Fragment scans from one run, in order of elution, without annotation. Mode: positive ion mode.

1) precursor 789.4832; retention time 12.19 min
STRONG	563.4633
MEDIUM	226.9337 325.2245 564.4659 718.6326 719.6417 789.4777
WEAK	158.9425 194.9823 200.9326 230.9779 243.9280 353.2590 379.9076 551.2457 565.4681 579.2820 720.6490

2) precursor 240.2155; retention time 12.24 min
STRONG	198.2015
MEDIUM	83.0521 199.2071
WEAK	69.0319 97.0716 100.0801 126.1025 126.9408 240.2131

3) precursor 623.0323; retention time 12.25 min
STRONG	540.0038 623.0320
MEDIUM	331.9429 393.9640 413.9691 415.9653 455.9842 475.9878 477.9855 558.0142
WEAK	125.9638 289.9311 351.9496 353.9477 395.9587 457.9794 478.9819 541.0061

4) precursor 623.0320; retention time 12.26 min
STRONG	540.0042 623.0327
MEDIUM	393.9633 413.9715 415.9648 455.9840 475.9900 477.9846 541.0054 558.0150
WEAK	289.9311 331.9440 333.9403 351.9512 373.9565 395.9609 457.9799 478.9815

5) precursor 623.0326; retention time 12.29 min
STRONG	540.0037 623.0317
MEDIUM	393.9634 413.9700 455.9825 475.9898 477.9850 558.0144
WEAK	289.9283 331.9431 351.9514 373.9556 415.9653 457.9763 541.0074

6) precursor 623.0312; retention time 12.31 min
STRONG	540.0038 623.0324
MEDIUM	331.9426 393.9628 413.9697 415.9655 455.9827 475.9899 477.9857 558.0156
WEAK	289.9300 351.9503 353.9449 395.9573 411.9745 457.9780 478.9817 541.0053

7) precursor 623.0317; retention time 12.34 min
STRONG	540.0033 623.0316
MEDIUM	393.9631 415.9655 455.9821 475.9885 477.9843 541.0068 558.0134
WEAK	125.9631 289.9296 329.9437 331.9428 351.9509 353.9459 395.9565 413.9691 457.9790

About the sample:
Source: Cyanobacteria
MS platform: maXis
Study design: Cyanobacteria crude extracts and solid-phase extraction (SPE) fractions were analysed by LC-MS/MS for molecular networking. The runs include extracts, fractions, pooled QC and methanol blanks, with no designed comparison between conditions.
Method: C18 reversed phase, ESI, maXis Q-TOF
Data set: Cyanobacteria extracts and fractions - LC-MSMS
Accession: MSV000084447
